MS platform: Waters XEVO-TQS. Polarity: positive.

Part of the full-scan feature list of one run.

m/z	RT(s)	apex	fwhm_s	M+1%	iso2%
69.735	117	2.8e6	15	-	-
252.156	117	2.8e6	11	-	-
185.045	117	2.7e6	22	-	-
182.072	117	2.7e6	7	-	-
156.771	117	2.6e6	19	-	-
97.123	117	2.5e6	11	-	-
209.966	117	2.5e6	8	-	-
252.093	117	2.4e6	25	-	-
180.997	117	2.3e6	27	-	-
70.051	118	3.4e6	58	-	-
199.846	118	3.0e6	52	-	-
70.114	119	4.2e6	36	-	-
184.855	119	3.3e6	36	-	-
85.105	119	2.5e6	9	-	-
186.436	120	4.1e6	13	-	-
144.436	120	3.2e6	13	-	-
278.596	120	2.7e6	52	-	-
237.861	120	2.5e6	19	-	-
159.870	120	2.4e6	13	-	-
172.268	121	3.1e6	57	-	-
101.867	121	2.7e6	16	-	-
84.663	121	2.3e6	15	-	-
69.482	122	3.4e6	43	-	-
166.575	122	3.2e6	8	-	-
181.123	122	3.1e6	13	-	-
142.412	122	2.4e6	24	-	-
236.849	123	9.1e6	113	-	-
135.834	123	2.6e6	20	-	-
148.738	123	2.2e6	17	-	-
166.765	124	3.0e6	70	-	-
60.879	124	3.0e6	36	-	-
199.783	124	2.9e6	28	-	-
96.870	124	2.9e6	13	-	-
187.259	124	2.7e6	16	-	-
199.719	124	2.7e6	42	-	-
200.162	124	2.5e6	20	-	-
181.060	126	4.1e6	27	-	-
60.816	126	3.4e6	28	-	-
166.891	126	3.1e6	40	-	-
70.241	126	3.1e6	10	-	-
96.617	126	2.4e6	12	-	-
69.545	126	2.3e6	17	-	-
251.777	126	2.3e6	32	-	-
172.331	126	2.3e6	33	-	-
98.705	126	2.3e6	8	-	-
138.934	127	3.5e6	70	-	-
69.925	127	3.1e6	16	-	-
60.943	127	3.0e6	38	-	-
109.964	127	2.4e6	7	-	-
69.798	128	4.1e6	26	-	-
237.355	128	2.8e6	14	-	-
143.994	128	2.5e6	11	-	-
84.979	128	2.4e6	21	-	-
139.123	129	3.1e6	28	-	-
144.500	129	2.9e6	14	-	-
180.933	129	2.9e6	43	-	-
140.325	129	2.9e6	14	-	-
96.997	129	2.6e6	8	-	-
184.918	129	2.5e6	29	-	-
138.997	129	2.5e6	39	-	-
142.349	130	3.3e6	10	-	-
60.690	130	3.1e6	9	-	-
102.057	130	3.0e6	16	-	-
130.015	130	2.6e6	16	-	-
155.379	130	2.4e6	14	-	-
69.988	131	3.7e6	35	-	-
142.476	131	3.3e6	11	-	-
69.672	131	3.1e6	20	-	-
138.681	131	3.0e6	13	-	-
185.171	131	2.3e6	16	-	-
199.593	131	2.3e6	28	-	-
130.078	132	3.5e6	16	-	-
200.099	132	3.4e6	14	-	-
97.440	132	3.2e6	19	-	-
91.178	132	3.1e6	35	-	-
111.166	132	2.4e6	15	-	-
159.617	132	2.4e6	7	-	-
89.154	133	8.0e6	38	-	-
143.867	133	3.1e6	26	-	-
279.165	133	2.8e6	14	-	-
251.713	133	2.8e6	14	-	-
173.343	133	2.6e6	19	-	-
139.187	133	2.5e6	10	-	-
180.870	133	2.3e6	16	-	-
216.988	134	6.6e6	11	-	-
217.114	134	4.8e6	17	-	-
216.861	134	4.2e6	15	-	-
216.671	134	3.9e6	21	-	-
216.545	134	2.7e6	25	-	-
142.918	134	2.7e6	26	-	-
278.722	134	2.5e6	21	-	-
84.789	134	2.3e6	12	-	-
216.798	135	4.2e6	31	-	-
217.304	135	4.1e6	15	-	-
167.081	135	2.8e6	25	-	-
278.912	135	2.5e6	20	-	-
155.316	136	3.4e6	34	-	-
167.144	136	3.1e6	26	-	-
278.849	136	2.9e6	7	-	-
160.060	136	2.7e6	14	-	-
278.533	136	2.6e6	48	-	-
155.696	136	2.5e6	19	-	-
217.051	138	5.2e6	15	-	-
216.608	138	3.7e6	32	-	-
195.039	138	3.6e6	13	-	-
69.735	138	3.1e6	28	-	-
199.909	138	2.7e6	8	-	-
184.539	138	2.4e6	13	-	-
234.698	138	2.3e6	7	-	-
194.849	138	2.3e6	8	-	-
69.608	139	4.1e6	24	-	-
101.804	139	3.1e6	21	-	-
217.367	139	2.5e6	19	-	-
194.659	139	2.4e6	11	-	-
159.680	139	2.3e6	7	-	-
217.177	140	5.0e6	19	-	-
216.924	140	4.8e6	14	-	-
138.870	140	3.3e6	87	-	-
138.617	140	2.8e6	10	-	-
69.798	140	2.7e6	23	-	-
101.994	140	2.7e6	15	-	-
195.292	140	2.6e6	5	-	-
209.207	141	3.7e6	26	-	-
115.656	141	3.2e6	11	-	-
186.436	141	3.0e6	37	-	-
131.280	141	2.8e6	16	-	-
279.228	141	2.5e6	16	-	-
279.039	141	2.4e6	15	-	-
212.813	142	4.0e6	20	-	-
145.196	142	3.9e6	30	-	-
212.876	142	3.8e6	25	-	-
213.192	142	3.7e6	20	-	-
216.734	142	3.7e6	29	-	-
155.885	142	3.0e6	28	-	-
84.852	142	2.3e6	8	-	-
194.723	142	2.3e6	17	-	-
69.861	143	4.6e6	20	-	-
69.545	143	4.1e6	24	-	-
69.925	143	3.2e6	20	-	-
160.123	143	3.2e6	14	-	-
102.184	143	2.9e6	34	-	-
140.831	143	2.3e6	8	-	-
213.129	144	4.9e6	15	-	-
156.961	144	3.9e6	25	-	-
217.241	144	3.7e6	24	-	-
156.518	144	3.3e6	81	-	-
194.912	144	2.8e6	19	-	-
213.003	145	4.4e6	17	-	-
213.066	145	4.2e6	12	-	-
167.208	145	2.7e6	22	-	-
129.825	146	4.2e6	13	-	-
213.256	146	3.4e6	19	-	-
212.750	146	3.3e6	23	-	-
138.681	146	2.5e6	13	-	-
212.686	147	4.6e6	19	-	-
212.560	147	3.2e6	15	-	-
138.807	147	3.1e6	34	-	-
212.497	147	2.9e6	19	-	-
278.659	147	2.8e6	22	-	-
135.897	147	2.3e6	14	-	-
156.581	148	4.3e6	19	-	-
156.834	148	4.0e6	50	-	-
139.376	148	3.4e6	22	-	-
213.319	148	3.4e6	21	-	-
212.623	148	3.0e6	22	-	-
130.331	148	2.9e6	47	-	-
70.241	148	2.8e6	12	-	-
142.539	148	2.5e6	32	-	-
90.735	150	4.9e6	28	-	-
212.939	150	3.9e6	21	-	-
61.069	150	3.5e6	46	-	-
184.602	150	2.4e6	20	-	-
214.457	151	3.4e6	19	-	-
90.798	151	3.3e6	28	-	-
278.849	151	3.2e6	10	-	-
180.997	151	2.3e6	11	-	-
214.584	152	7.3e6	24	-	-
156.644	152	5.4e6	23	-	-
98.199	152	4.3e6	55	-	-
157.214	152	2.9e6	32	-	-
90.861	152	2.4e6	7	-	-
148.991	152	2.3e6	13	-	-
215.090	153	1.1e7	17	-	-
215.280	153	9.6e6	17	-	-
215.406	153	5.2e6	25	-	-
186.500	153	3.7e6	123	-	-
157.340	153	3.4e6	14	-	-
143.804	153	3.3e6	69	-	-
156.455	153	2.6e6	23	-	-
234.762	153	2.4e6	17	-	-
215.533	153	2.4e6	16	-	-
101.867	153	2.4e6	5	-	-
215.596	153	2.4e6	13	-	-
157.656	153	2.4e6	19	-	-
215.153	154	1.3e7	20	-	-
214.963	154	1.2e7	22	-	-
215.216	154	1.1e7	19	-	-
215.343	154	6.9e6	20	-	-
187.195	154	3.1e6	63	-	-
216.039	154	3.0e6	10	-	-
